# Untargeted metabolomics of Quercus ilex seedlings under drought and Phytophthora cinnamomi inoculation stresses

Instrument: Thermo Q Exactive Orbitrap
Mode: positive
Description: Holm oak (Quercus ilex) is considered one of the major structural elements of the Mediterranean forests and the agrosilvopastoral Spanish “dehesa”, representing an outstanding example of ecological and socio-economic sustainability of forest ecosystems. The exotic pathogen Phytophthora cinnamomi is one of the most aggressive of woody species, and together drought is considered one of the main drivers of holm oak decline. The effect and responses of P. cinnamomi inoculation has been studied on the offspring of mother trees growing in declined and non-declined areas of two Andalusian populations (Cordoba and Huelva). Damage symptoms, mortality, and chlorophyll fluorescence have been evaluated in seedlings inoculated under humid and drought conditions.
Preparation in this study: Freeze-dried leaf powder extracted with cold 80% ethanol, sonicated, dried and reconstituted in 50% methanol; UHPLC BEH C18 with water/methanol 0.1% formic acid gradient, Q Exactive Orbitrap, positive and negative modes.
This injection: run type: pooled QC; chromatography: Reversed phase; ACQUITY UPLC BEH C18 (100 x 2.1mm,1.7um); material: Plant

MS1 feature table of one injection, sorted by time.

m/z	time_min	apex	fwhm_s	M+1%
121.1009	5.08	8.6e6	3	9
107.0853	5.08	7.6e6	3	9
309.1005	5.08	7.1e6	3	17
165.0907	5.08	5.6e6	4	12
151.1478	5.08	5.3e6	3	14
151.0751	5.08	4.9e6	3	11
105.0696	5.08	4.5e6	3	11
85.0646	5.08	4.4e6	3	-
244.1215	5.08	3.6e6	3	31
356.1921	5.08	3.2e6	2	41
324.0650	5.08	2.9e6	3	-
223.1325	5.08	2.8e6	3	21
326.1633	5.08	2.4e6	2	47
155.1063	5.08	2.1e6	7	-
463.1938	5.08	2.0e6	3	29
468.2626	5.08	1.6e6	2	56
293.1228	5.08	1.5e6	3	-
133.0645	5.08	1.4e6	3	-
214.0933	5.08	1.4e6	2	-
227.1636	5.08	1.3e6	6	-
471.2709	5.08	6.9e6	3	31
515.1882	5.08	4.2e6	3	26
356.0911	5.08	3.5e6	3	24
510.2327	5.08	2.4e6	2	29
249.1456	5.08	2.2e6	3	-
233.0777	5.08	1.7e6	3	-
169.0492	5.09	1.1e7	3	9
317.1379	5.09	1.0e7	3	22
315.0705	5.09	3.5e6	3	15
182.1173	5.09	2.2e6	3	-
496.1805	5.09	2.0e6	3	-
205.7364	5.09	1.5e6	3	-
208.5533	5.09	1.5e6	3	-
523.1913	5.09	1.5e6	4	36
131.0853	5.09	1.4e6	3	-
171.1375	5.09	1.4e6	7	-
125.0958	5.09	1.4e6	4	-
139.0751	5.09	1.3e6	3	-
137.1322	5.09	1.3e6	3	-
193.0857	5.09	4.3e6	5	16
501.1359	5.09	3.0e6	2	32
249.0430	5.09	2.2e6	3	-
331.1283	5.09	1.8e6	3	27
153.0179	5.09	1.5e6	3	-
147.0802	5.09	1.4e6	3	-
479.1530	5.09	1.3e6	4	-
439.1568	5.10	2.1e6	3	22
173.0803	5.10	1.4e6	1	-
493.1886	5.10	1.3e6	3	-
434.2013	5.11	1.3e6	3	-
208.1176	5.11	1.3e7	3	8
127.0751	5.11	5.0e6	3	8
437.2139	5.11	2.2e6	2	-
229.0467	5.11	1.8e6	3	-
205.1069	5.11	1.4e6	3	-
275.0433	5.12	4.6e6	3	11
131.0700	5.12	4.4e6	3	7
403.1566	5.12	3.6e6	2	-
129.0543	5.12	3.2e6	6	-
236.1487	5.12	3.2e6	3	12
355.1721	5.12	2.1e6	6	-
290.0078	5.12	1.4e6	3	-
103.0751	5.12	1.4e6	75	-
173.0807	5.12	1.4e6	2	-
458.2223	5.12	7.4e6	3	17
423.1853	5.12	4.5e6	3	23
441.1958	5.12	4.4e6	3	18
335.1329	5.12	2.1e6	3	16
240.0749	5.12	1.7e6	3	26
545.1984	5.12	1.6e6	3	34
265.1066	5.13	1.4e6	3	-
401.1587	5.14	5.5e6	3	24
575.2089	5.14	3.4e6	3	31
765.2563	5.14	3.1e6	2	37
557.1830	5.14	2.4e6	3	23
419.1693	5.14	2.3e6	3	23
570.2535	5.14	2.0e6	3	32
551.1863	5.14	1.6e6	3	29
267.1222	5.14	2.8e6	3	14
197.0806	5.15	6.5e6	3	10
105.0333	5.15	4.8e6	3	9
179.0699	5.15	4.4e6	3	12
369.1174	5.15	4.1e6	3	18
404.1544	5.15	4.5e6	3	22
404.2272	5.15	3.2e6	3	20
307.1148	5.15	1.3e6	3	-
383.1306	5.16	4.4e6	3	18
109.0646	5.16	3.1e6	3	9
378.1751	5.16	1.6e6	3	-
353.1566	5.16	1.2e7	3	17
151.1115	5.16	8.8e6	3	11
109.1010	5.16	8.2e6	3	8
365.1338	5.16	6.6e6	3	18
163.0750	5.16	5.7e6	5	12
387.1408	5.16	2.7e6	4	-
131.0489	5.16	2.5e6	5	9
128.1067	5.16	1.4e6	4	-
376.2324	5.16	1.3e6	3	-
169.1220	5.17	6.1e6	3	11
304.1288	5.17	1.4e6	2	-
